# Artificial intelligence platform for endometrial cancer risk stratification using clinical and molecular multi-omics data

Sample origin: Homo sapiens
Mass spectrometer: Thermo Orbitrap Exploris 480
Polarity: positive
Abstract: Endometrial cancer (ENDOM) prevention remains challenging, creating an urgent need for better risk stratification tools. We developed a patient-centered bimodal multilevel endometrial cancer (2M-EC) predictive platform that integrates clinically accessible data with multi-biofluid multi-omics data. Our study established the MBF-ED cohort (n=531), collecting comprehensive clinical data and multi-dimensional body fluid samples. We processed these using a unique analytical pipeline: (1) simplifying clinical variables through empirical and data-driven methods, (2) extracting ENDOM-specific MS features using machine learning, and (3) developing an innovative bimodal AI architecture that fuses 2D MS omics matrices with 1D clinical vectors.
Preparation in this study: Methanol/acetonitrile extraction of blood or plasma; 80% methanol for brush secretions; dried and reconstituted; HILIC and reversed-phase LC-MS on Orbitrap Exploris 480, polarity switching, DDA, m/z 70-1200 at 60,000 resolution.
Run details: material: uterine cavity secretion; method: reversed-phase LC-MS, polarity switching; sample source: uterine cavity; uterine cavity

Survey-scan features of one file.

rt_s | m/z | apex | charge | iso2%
102 | 107.049 | 2.6e6 | 1 | -
102 | 79.054 | 2.5e6 | - | -
102 | 371.145 | 2.3e6 | 1 | -
102 | 391.094 | 2.2e6 | 1 | -
102 | 91.054 | 1.9e6 | - | -
102 | 270.059 | 1.9e6 | 1 | 15
102 | 222.044 | 1.8e6 | 1 | -
102 | 226.024 | 1.6e6 | - | -
102 | 518.214 | 1.6e6 | 1 | -
102 | 93.070 | 1.0e6 | - | -
102 | 397.111 | 9.3e5 | - | -
102 | 393.127 | 9.0e5 | 1 | -
102 | 375.116 | 6.8e5 | - | -
102 | 413.155 | 6.5e5 | - | -
102 | 280.027 | 3.5e6 | 1 | 10
102 | 266.088 | 2.8e6 | 1 | 19
102 | 385.084 | 1.6e6 | 1 | -
102 | 534.190 | 1.1e6 | - | -
102 | 353.134 | 1.0e6 | - | -
102 | 407.067 | 7.6e5 | - | -
102 | 164.920 | 6.8e5 | - | -
102 | 77.039 | 6.5e5 | - | -
103 | 286.036 | 3.3e6 | - | -
103 | 220.118 | 1.2e6 | - | -
104 | 302.009 | 1.3e6 | - | -
104 | 242.100 | 1.1e6 | - | -
104 | 368.039 | 9.0e5 | - | -
104 | 119.019 | 3.2e6 | 1 | -
104 | 198.074 | 7.4e5 | - | -
105 | 88.023 | 1.3e6 | - | -
105 | 174.022 | 8.8e5 | - | -
106 | 79.018 | 4.5e6 | - | -
106 | 179.076 | 9.1e5 | - | -
106 | 400.201 | 6.9e5 | 2 | -
106 | 124.024 | 3.0e6 | - | -
108 | 100.076 | 4.4e6 | - | -
108 | 97.991 | 1.2e6 | - | -
108 | 161.066 | 4.9e6 | - | -
108 | 143.055 | 7.2e5 | - | -
112 | 496.340 | 6.8e5 | - | -
115 | 177.007 | 1.5e6 | - | -
115 | 203.076 | 6.4e5 | - | -
116 | 116.986 | 4.8e6 | - | -
116 | 124.024 | 3.0e6 | - | -
116 | 119.019 | 3.0e6 | - | -
116 | 101.008 | 2.3e6 | - | -
116 | 104.992 | 2.2e6 | - | -
116 | 161.029 | 1.7e6 | - | -
116 | 258.998 | 1.1e6 | - | -
116 | 81.070 | 1.1e6 | - | -
116 | 277.008 | 7.3e5 | - | -
117 | 100.076 | 6.8e6 | 1 | -
118 | 79.018 | 4.1e6 | - | -
119 | 247.004 | 1.2e6 | - | -
121 | 70.013 | 2.1e6 | - | -
124 | 88.023 | 9.4e5 | - | -
124 | 104.992 | 2.3e6 | - | -
124 | 237.087 | 7.0e5 | 1 | -
126 | 338.968 | 8.3e5 | - | -
128 | 120.081 | 3.5e6 | - | -
128 | 70.013 | 2.0e6 | - | -
128 | 821.887 | 3.3e6 | 1 | 5
128 | 843.869 | 1.1e6 | - | -
129 | 838.913 | 1.4e6 | - | -
133 | 79.018 | 4.2e6 | - | -
134 | 120.081 | 2.6e6 | - | -
136 | 120.081 | 2.2e6 | - | -
136 | 180.978 | 1.6e6 | - | -
136 | 256.965 | 8.1e5 | - | -
137 | 70.013 | 1.9e6 | - | -
137 | 88.023 | 1.0e6 | - | -
137 | 84.044 | 8.1e5 | - | -
139 | 262.982 | 2.8e6 | - | -
139 | 111.984 | 1.1e6 | - | -
143 | 70.013 | 1.9e6 | - | -
143 | 101.008 | 1.9e6 | - | -
144 | 104.992 | 2.6e6 | - | -
144 | 158.996 | 1.1e6 | - | -
146 | 208.133 | 6.7e5 | - | -
146 | 274.977 | 1.0e6 | 1 | -
147 | 70.013 | 2.0e6 | - | -
153 | 355.070 | 3.3e6 | - | -
154 | 70.013 | 2.0e6 | - | -
157 | 70.013 | 2.0e6 | - | -
158 | 124.024 | 1.9e6 | - | -
158 | 111.984 | 1.3e6 | - | -
158 | 113.964 | 1.2e6 | - | -
158 | 88.023 | 9.9e5 | - | -
158 | 163.018 | 7.9e5 | - | -
159 | 261.145 | 8.2e5 | - | -
160 | 84.044 | 7.8e5 | - | -
162 | 124.024 | 1.9e6 | - | -
162 | 88.023 | 1.1e6 | - | -
162 | 496.340 | 8.1e5 | 1 | -
163 | 843.869 | 5.9e6 | - | -
165 | 79.018 | 3.6e6 | - | -
165 | 844.872 | 1.2e6 | - | -
165 | 91.321 | 7.7e5 | - | -
165 | 859.842 | 6.7e5 | 1 | -
165 | 803.875 | 6.7e5 | 1 | -
166 | 104.992 | 2.7e6 | - | -
168 | 88.023 | 1.1e6 | - | -
168 | 195.123 | 9.9e5 | - | -
168 | 919.855 | 6.8e5 | - | -
168 | 70.013 | 1.6e6 | - | -
169 | 217.105 | 5.3e6 | 1 | -
170 | 290.948 | 1.3e6 | - | -
170 | 90.948 | 9.0e5 | - | -
171 | 113.964 | 1.4e6 | - | -
173 | 134.996 | 6.9e5 | - | -
174 | 175.005 | 7.9e5 | - | -
176 | 150.969 | 1.7e6 | - | -
176 | 371.101 | 4.3e6 | 1 | 18
176 | 223.064 | 1.9e6 | - | -
176 | 299.062 | 8.6e5 | 1 | -
176 | 357.066 | 7.0e5 | - | -
178 | 356.070 | 1.1e6 | - | -
180 | 70.013 | 2.0e6 | - | -
180 | 81.070 | 1.1e6 | 1 | -
180 | 72.937 | 9.6e5 | - | -
180 | 132.958 | 3.5e6 | - | -
182 | 344.984 | 1.5e6 | - | -
182 | 220.118 | 6.7e5 | - | -
183 | 84.081 | 7.0e5 | - | -
184 | 278.954 | 9.0e5 | - | -
184 | 88.023 | 9.3e5 | - | -
186 | 157.975 | 9.6e5 | - | -
186 | 104.992 | 2.5e6 | - | -
188 | 113.964 | 1.5e6 | - | -
189 | 124.024 | 1.9e6 | 1 | -
189 | 253.946 | 9.4e5 | - | -
190 | 80.050 | 1.5e6 | - | -
191 | 191.972 | 1.1e6 | - | -
192 | 79.018 | 5.0e6 | - | -
192 | 70.013 | 2.3e6 | - | -
193 | 382.044 | 1.5e6 | 1 | -
194 | 366.072 | 3.1e6 | 1 | -
194 | 350.094 | 1.7e6 | 1 | 13
194 | 404.026 | 8.2e5 | 1 | -
194 | 88.023 | 1.7e6 | - | -
194 | 80.050 | 1.7e6 | - | -
196 | 153.979 | 1.5e6 | - | -
197 | 79.018 | 5.1e6 | - | -
197 | 118.123 | 2.5e6 | - | -
198 | 175.985 | 1.1e6 | - | -
199 | 88.023 | 1.5e6 | - | -
199 | 142.086 | 9.1e5 | - | -
199 | 184.094 | 6.6e5 | - | -
200 | 156.978 | 9.8e5 | - | -
202 | 130.159 | 3.0e6 | 1 | -
202 | 291.071 | 1.6e6 | - | -
202 | 157.084 | 7.5e5 | - | -
203 | 116.986 | 2.8e6 | - | -
204 | 118.123 | 3.2e6 | - | -
204 | 152.057 | 1.9e6 | - | -
204 | 306.081 | 1.6e6 | - | -
204 | 604.294 | 6.9e5 | 1 | -
204 | 664.116 | 6.7e5 | - | -
204 | 70.013 | 3.0e6 | - | -
204 | 113.964 | 2.1e6 | - | -
204 | 111.984 | 1.6e6 | - | -
204 | 585.335 | 8.5e5 | - | -
204 | 259.116 | 7.3e5 | - | -
205 | 173.985 | 9.1e6 | 1 | -
205 | 512.236 | 7.9e6 | - | -
205 | 511.986 | 7.4e6 | 2 | -
205 | 682.312 | 5.3e6 | 3 | -
205 | 277.126 | 4.5e6 | 1 | -
205 | 512.737 | 1.9e6 | - | -
205 | 536.803 | 1.4e6 | - | -
205 | 123.055 | 1.1e6 | - | -
205 | 643.957 | 1.1e6 | 3 | -
205 | 171.989 | 6.8e5 | - | -
206 | 79.018 | 5.8e6 | - | -
206 | 635.101 | 2.2e6 | 1 | -
206 | 689.638 | 1.2e6 | - | -
206 | 187.144 | 1.1e6 | - | -
206 | 87.004 | 1.0e6 | - | -
206 | 295.129 | 6.8e5 | - | -
206 | 88.023 | 2.0e6 | - | -
206 | 287.088 | 1.5e6 | 1 | -
206 | 132.081 | 1.4e6 | - | -
206 | 683.122 | 1.1e6 | - | -
206 | 325.047 | 1.1e6 | - | -
206 | 341.020 | 1.0e6 | - | -
206 | 843.869 | 7.2e5 | - | -
206 | 160.076 | 6.9e5 | - | -
207 | 159.092 | 4.2e6 | 1 | -
207 | 170.060 | 4.1e6 | 1 | -
207 | 144.081 | 4.1e6 | 1 | -
207 | 249.061 | 4.0e6 | 1 | -
207 | 303.065 | 3.0e6 | 1 | -
207 | 319.037 | 2.6e6 | 1 | -
207 | 118.065 | 2.2e6 | 1 | -
207 | 261.055 | 1.4e6 | - | -
207 | 447.134 | 1.2e6 | - | -
207 | 818.102 | 8.8e5 | 1 | -
207 | 143.073 | 6.5e5 | - | -
208 | 71.029 | 2.1e6 | - | -
208 | 365.211 | 3.6e6 | 2 | -
208 | 597.329 | 1.8e6 | 2 | -
208 | 480.262 | 1.8e6 | 2 | -
208 | 209.092 | 1.6e6 | - | -
208 | 729.414 | 1.5e6 | - | -
208 | 192.065 | 1.2e6 | - | -
208 | 590.815 | 9.1e5 | 2 | -
208 | 614.079 | 8.4e5 | - | -
208 | 612.335 | 8.0e5 | - | -
208 | 517.262 | 7.4e5 | - | -
208 | 537.305 | 7.2e5 | - | -
209 | 242.100 | 4.1e6 | 1 | -
209 | 207.110 | 3.2e6 | 1 | -
209 | 185.129 | 2.1e6 | - | -
209 | 394.212 | 1.2e6 | 3 | -
209 | 680.361 | 1.0e6 | 1 | -
209 | 446.261 | 7.0e5 | - | -
209 | 439.224 | 6.7e5 | - | -
210 | 98.975 | 1.0e7 | - | -
210 | 417.891 | 6.5e6 | 3 | -
210 | 176.074 | 5.7e6 | 1 | 7
210 | 626.333 | 2.5e6 | 2 | -
210 | 527.799 | 1.9e6 | 2 | -
210 | 340.684 | 1.5e6 | 2 | -
210 | 275.111 | 1.5e6 | - | -
210 | 86.060 | 1.5e6 | - | -
210 | 182.079 | 1.4e6 | - | -
210 | 159.047 | 1.4e6 | - | -
210 | 120.081 | 1.2e6 | - | -
210 | 291.090 | 1.1e6 | - | -
210 | 366.072 | 1.1e6 | - | -
210 | 330.060 | 7.5e5 | - | -
210 | 690.276 | 7.3e5 | - | -
210 | 393.224 | 6.8e5 | - | -
210 | 297.092 | 6.7e5 | - | -
210 | 180.102 | 6.7e5 | - | -
210 | 382.044 | 6.4e5 | - | -
210 | 555.793 | 4.4e6 | 2 | -
210 | 483.767 | 9.9e5 | - | -
210 | 515.780 | 7.6e5 | 2 | -
210 | 352.201 | 7.2e5 | 3 | -
211 | 657.375 | 7.5e6 | 2 | -
211 | 621.856 | 6.8e6 | 2 | -
211 | 414.907 | 6.5e6 | 3 | -
211 | 476.759 | 3.6e6 | 2 | -
211 | 318.689 | 1.8e6 | 2 | -
211 | 124.024 | 1.8e6 | - | -
211 | 440.748 | 1.8e6 | 2 | -
211 | 551.299 | 8.8e5 | 2 | -
211 | 632.847 | 8.8e5 | 2 | -
211 | 319.136 | 8.2e5 | - | -
211 | 488.308 | 8.1e5 | - | -
211 | 667.128 | 7.8e5 | - | -
211 | 318.175 | 7.8e5 | - | -
211 | 668.365 | 7.1e5 | 2 | -
211 | 354.208 | 6.7e5 | - | -
212 | 438.586 | 6.1e6 | 3 | -
212 | 503.623 | 9.8e5 | 3 | -
212 | 172.006 | 7.9e5 | - | -
212 | 355.708 | 7.0e5 | - | -
212 | 395.900 | 2.9e6 | 3 | -
212 | 593.346 | 2.9e6 | 2 | -
212 | 641.836 | 2.3e6 | 2 | -
212 | 449.690 | 1.4e6 | 2 | -
212 | 420.159 | 1.3e6 | - | -
212 | 487.265 | 1.1e6 | 2 | -
213 | 256.640 | 2.7e6 | 2 | -
213 | 195.113 | 2.1e6 | - | -
213 | 530.282 | 2.0e6 | 1 | -
213 | 247.634 | 9.8e5 | 2 | -
214 | 472.756 | 1.4e6 | 2 | -
214 | 445.139 | 9.1e5 | - | -
214 | 340.143 | 7.3e5 | - | -
214 | 750.408 | 6.7e5 | 3 | -
214 | 450.648 | 6.6e5 | - | -
214 | 362.125 | 6.4e5 | - | -
214 | 239.149 | 1.1e7 | 1 | -
214 | 372.459 | 3.6e6 | 2 | -
214 | 277.105 | 2.1e6 | - | -
214 | 133.086 | 1.2e6 | - | -
214 | 371.229 | 9.7e5 | - | -
214 | 563.308 | 8.5e5 | - | -
214 | 89.060 | 7.8e5 | - | -
214 | 413.761 | 7.2e5 | - | -
215 | 743.910 | 4.3e6 | 2 | -
215 | 372.710 | 2.5e6 | 2 | -
215 | 422.743 | 1.4e6 | - | -
215 | 303.142 | 1.2e6 | - | -
215 | 754.900 | 9.1e5 | 2 | -
215 | 387.221 | 6.6e5 | 3 | -
216 | 98.975 | 9.9e6 | - | -
216 | 321.152 | 5.9e6 | 1 | -
216 | 450.914 | 5.3e6 | 3 | -
216 | 675.868 | 2.2e6 | 2 | -
216 | 419.579 | 1.3e6 | 3 | -
216 | 628.866 | 1.1e6 | 2 | -
216 | 343.207 | 1.1e6 | 3 | -
216 | 316.197 | 1.1e6 | - | -
216 | 457.206 | 1.1e6 | 3 | -
216 | 263.149 | 8.2e5 | - | -
216 | 338.437 | 7.7e5 | - | -
216 | 337.126 | 7.1e5 | - | -
216 | 573.307 | 7.0e5 | 2 | -
216 | 686.858 | 6.5e5 | 2 | -
216 | 527.785 | 1.3e6 | 2 | -
216 | 514.306 | 8.8e5 | 2 | -
216 | 500.271 | 7.0e5 | - | -
217 | 672.353 | 1.8e6 | 2 | -
217 | 448.571 | 1.2e6 | 3 | -
217 | 557.782 | 1.2e6 | 2 | -
217 | 557.809 | 1.1e6 | 2 | -
217 | 229.155 | 6.8e5 | - | -
217 | 245.100 | 6.7e5 | - | -
217 | 366.189 | 6.6e5 | 3 | -
218 | 309.174 | 1.8e6 | 2 | -
218 | 372.205 | 1.1e6 | - | -
218 | 300.661 | 9.3e5 | - | -
218 | 261.145 | 3.0e6 | 1 | -
218 | 485.208 | 8.8e5 | 2 | -
218 | 283.127 | 8.5e5 | - | -
218 | 560.312 | 7.1e5 | - | -
219 | 79.018 | 5.5e6 | - | -
219 | 705.030 | 2.6e6 | 3 | -
219 | 655.851 | 2.2e6 | 2 | -
219 | 636.085 | 1.1e6 | 1 | -
219 | 690.276 | 1.0e6 | - | -
219 | 940.000 | 7.6e5 | - | -
219 | 529.025 | 7.3e5 | - | -
219 | 250.202 | 6.8e5 | - | -
220 | 627.309 | 4.5e6 | 2 | -
220 | 624.302 | 3.9e6 | 2 | -
220 | 601.319 | 3.0e6 | 1 | 10
220 | 546.788 | 2.7e6 | 2 | -
220 | 397.885 | 2.0e6 | 3 | -
220 | 319.136 | 1.7e6 | - | -
220 | 250.094 | 1.2e6 | - | -
220 | 529.275 | 1.2e6 | - | -
220 | 344.059 | 1.1e6 | - | -
220 | 339.185 | 1.0e6 | - | -
220 | 939.882 | 8.7e5 | - | -
220 | 646.283 | 8.7e5 | - | -
220 | 501.339 | 8.1e5 | - | -
220 | 643.277 | 7.8e5 | 2 | -
220 | 887.722 | 7.1e5 | - | -
220 | 612.336 | 3.3e6 | 2 | -
220 | 635.292 | 2.0e6 | 2 | -
220 | 632.286 | 1.5e6 | 2 | -
220 | 638.301 | 1.3e6 | 2 | -
220 | 761.314 | 1.2e6 | 1 | -
220 | 363.163 | 1.0e6 | - | -
220 | 451.267 | 1.0e6 | - | -
220 | 416.536 | 9.0e5 | - | -
220 | 708.610 | 8.3e5 | - | -
220 | 243.084 | 8.2e5 | - | -
220 | 708.358 | 7.1e5 | - | -
220 | 1141.282 | 6.9e5 | - | -
220 | 408.559 | 6.8e5 | - | -
220 | 648.014 | 6.7e5 | - | -
220 | 380.198 | 6.4e5 | - | -
221 | 98.975 | 1.1e7 | - | -
221 | 88.023 | 1.7e6 | - | -
221 | 406.232 | 1.2e6 | 2 | -
221 | 384.169 | 1.1e6 | - | -
221 | 488.728 | 9.4e5 | 2 | -
221 | 406.151 | 7.9e5 | - | -
222 | 264.145 | 1.6e6 | - | -
222 | 596.325 | 1.4e6 | 2 | -
222 | 461.249 | 1.1e6 | 3 | -
222 | 365.178 | 5.3e6 | 1 | -
222 | 286.126 | 4.9e6 | 1 | -
222 | 300.202 | 4.2e6 | 1 | -
222 | 691.370 | 3.5e6 | 2 | -
222 | 360.223 | 3.2e6 | 1 | -
222 | 662.859 | 2.6e6 | 2 | -
222 | 533.280 | 1.7e6 | 2 | -
222 | 376.701 | 9.4e5 | 2 | -
222 | 381.152 | 7.7e5 | - | -
222 | 444.232 | 7.3e5 | - | -
222 | 307.175 | 6.6e5 | - | -
222 | 442.241 | 6.5e5 | - | -
223 | 321.131 | 3.0e6 | 1 | -
223 | 347.168 | 8.9e5 | - | -
223 | 528.291 | 8.6e5 | 2 | -
223 | 133.086 | 7.6e5 | - | -
223 | 898.488 | 7.1e5 | - | -
224 | 449.748 | 2.6e6 | 2 | -
224 | 351.701 | 1.0e6 | - | -
224 | 114.091 | 7.2e6 | 1 | -
224 | 534.743 | 1.9e6 | 2 | -
224 | 405.228 | 1.2e6 | 3 | -
224 | 262.202 | 1.1e6 | - | -
224 | 724.375 | 1.1e6 | - | -
224 | 339.666 | 7.5e5 | - | -
224 | 483.938 | 7.3e5 | 3 | -
225 | 298.186 | 8.6e5 | - | -
225 | 372.219 | 8.5e5 | 2 | -
226 | 412.711 | 3.7e6 | 2 | -
226 | 562.318 | 2.3e6 | 3 | -
226 | 421.990 | 1.2e6 | - | -
226 | 451.902 | 1.1e6 | - | -
226 | 824.415 | 9.4e5 | 1 | -
